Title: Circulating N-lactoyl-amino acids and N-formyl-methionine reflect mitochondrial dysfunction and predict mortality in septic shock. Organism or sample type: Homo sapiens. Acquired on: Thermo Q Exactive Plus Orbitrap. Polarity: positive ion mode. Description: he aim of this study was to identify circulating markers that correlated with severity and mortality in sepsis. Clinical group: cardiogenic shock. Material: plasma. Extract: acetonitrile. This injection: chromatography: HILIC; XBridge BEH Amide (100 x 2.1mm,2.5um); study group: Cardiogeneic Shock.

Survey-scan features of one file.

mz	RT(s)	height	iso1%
89.728	90	1.3e6	-
89.952	90	1.3e6	-
804.553	90	1.3e6	59
822.635	90	1.3e6	49
784.583	91	8.4e7	42
87.174	91	3.3e6	-
742.574	91	2.5e6	44
87.286	91	1.6e6	-
768.553	91	1.5e6	54
84.619	91	1.3e6	-
758.570	93	2.1e8	47
786.600	93	5.3e7	45
756.553	93	1.1e7	46
84.282	93	2.2e6	-
744.589	93	1.8e6	44
732.553	94	2.2e7	43
84.284	94	1.2e7	-
84.395	94	5.6e6	-
730.538	94	3.2e6	45
87.398	94	2.7e6	-
772.584	94	2.7e6	54
746.568	94	1.9e6	51
744.553	94	1.5e6	56
760.584	95	1.1e8	40
84.507	95	6.0e6	-
400.169	95	3.6e6	24
84.619	95	2.4e6	-
706.538	95	2.1e6	45
746.605	95	1.3e6	48
87.510	95	1.3e6	-
146.063	96	1.4e6	-
381.367	97	2.6e7	22
703.574	97	2.2e7	46
403.361	97	2.1e7	24
701.559	97	1.4e7	43
426.357	97	9.6e6	27
308.050	97	7.2e6	-
400.342	97	7.0e6	26
424.342	97	5.7e6	-
114.091	97	5.5e6	6
500.304	97	5.0e6	35
675.543	97	4.8e6	41
729.590	97	4.2e6	51
811.666	97	4.0e6	45
212.082	97	3.1e6	10
398.326	97	2.8e6	-
482.293	97	2.6e6	35
310.047	97	2.4e6	-
689.559	97	1.9e6	-
731.605	97	1.8e6	-
813.681	97	1.7e6	-
673.527	97	1.7e6	-
436.234	97	1.6e6	28
372.311	97	1.4e6	-
809.649	97	1.4e6	38
904.590	97	1.3e6	-
517.330	98	5.9e6	-
480.345	98	5.3e6	27
370.295	98	4.9e6	24
464.283	98	3.8e6	34
570.355	98	2.9e6	33
583.255	98	1.7e6	35
524.371	100	7.9e7	29
546.356	100	1.0e7	34
568.339	100	5.0e6	33
184.073	100	3.1e6	7
299.139	100	1.4e6	22
496.340	101	5.0e8	27
520.340	101	1.3e8	29
522.355	101	1.1e8	29
544.339	101	4.6e7	30
502.292	101	6.7e6	23
510.355	101	5.3e6	36
991.671	101	5.1e6	60
518.321	101	4.3e6	34
526.292	101	3.8e6	32
542.323	101	2.3e6	-
508.376	101	2.3e6	30
368.279	101	2.3e6	26
508.340	101	1.8e6	23
344.279	101	1.7e6	18
528.309	101	1.3e6	-
104.107	101	1.3e6	-
494.324	102	2.3e7	28
482.324	102	5.6e6	29
478.293	102	4.5e6	27
342.264	102	4.0e6	19
480.309	102	3.4e6	25
482.360	102	2.7e6	29
554.392	102	2.3e6	29
454.292	102	2.2e6	23
468.308	103	6.5e6	23
177.102	108	6.0e7	11
316.248	108	1.6e6	21
100.076	110	8.7e6	5
652.411	113	1.6e6	-
476.306	114	2.9e7	23
371.227	114	2.0e6	-
432.280	115	3.4e7	20
327.201	115	4.5e6	16
100.076	115	3.3e6	-
565.362	115	2.7e6	-
388.254	116	4.7e7	18
344.228	116	3.9e7	15
300.202	116	1.6e7	13
283.175	116	6.2e6	13
256.175	116	2.9e6	10
123.055	116	1.7e6	8
239.149	117	7.1e6	11
195.123	117	4.1e6	8
564.359	119	1.0e7	-
608.385	119	4.7e6	28
185.128	122	1.1e7	10
193.097	127	3.4e6	10
153.066	133	1.7e7	8
169.097	133	2.2e6	9
518.322	142	4.3e6	25
554.392	142	1.6e6	33
314.232	148	2.4e6	17
163.123	148	2.1e6	10
533.325	148	1.9e6	25
310.201	170	2.8e6	19
291.236	171	1.5e7	16
288.217	171	1.9e6	17
512.335	177	1.7e6	27
151.061	179	1.3e6	7
450.321	181	6.4e6	28
432.311	181	4.5e6	27
472.303	181	3.2e6	29
414.300	181	2.7e6	27
159.028	186	4.0e6	5
137.046	187	2.6e7	5
286.201	187	1.4e7	16
250.105	190	5.7e6	10
113.035	191	4.1e6	8
114.062	193	8.4e6	-
136.048	193	4.8e6	-
249.107	193	2.0e6	-
114.060	193	2.0e6	-
114.026	193	1.5e6	-
172.119	193	1.3e6	-
118.086	193	1.3e6	-
227.125	194	1.7e8	8
228.122	194	3.6e6	4
114.108	194	1.6e6	-
114.080	194	1.4e6	-
114.062	195	7.5e6	4
114.025	195	1.6e6	-
114.066	198	1.1e9	0
115.069	198	4.9e7	2
115.063	198	1.3e7	5
114.068	200	1.5e7	6
114.071	200	7.8e6	11
114.072	200	3.7e6	-
166.072	202	4.6e6	8
142.086	204	2.3e6	6
260.186	205	3.6e6	16
247.092	205	1.5e6	13
100.112	206	1.6e6	6
116.107	209	2.0e6	6
271.092	209	1.5e6	13
181.053	212	3.8e6	6
150.113	212	1.9e6	7
158.154	220	2.9e6	9
280.154	221	6.8e6	16
265.118	222	5.6e7	14
130.050	222	6.5e6	6
74.096	222	1.6e6	4
84.044	222	1.5e6	-
713.067	224	5.7e6	11
711.070	224	4.8e6	11
338.050	224	3.5e6	-
340.047	224	2.8e6	-
717.061	224	2.6e6	6
709.073	224	2.4e6	12
446.053	224	2.0e6	-
336.053	224	1.8e6	-
444.056	224	1.7e6	-
304.212	224	1.4e6	18
448.050	224	1.3e6	-
169.061	226	1.1e7	7
170.118	226	1.5e6	-
255.227	227	4.3e7	12
466.316	227	1.4e7	28
430.295	227	5.9e6	28
448.306	227	5.7e6	28
483.343	227	3.9e6	31
130.061	227	2.7e6	5
412.284	227	2.3e6	27
497.051	227	1.5e6	27
146.027	231	1.3e7	5
246.170	232	4.7e6	13
384.181	233	3.7e6	24
122.081	233	1.5e6	4
208.072	235	1.7e6	10
388.114	236	2.0e6	19
118.123	240	1.1e7	7
118.086	240	1.4e6	-
86.096	241	3.0e6	6
132.081	242	1.6e6	13
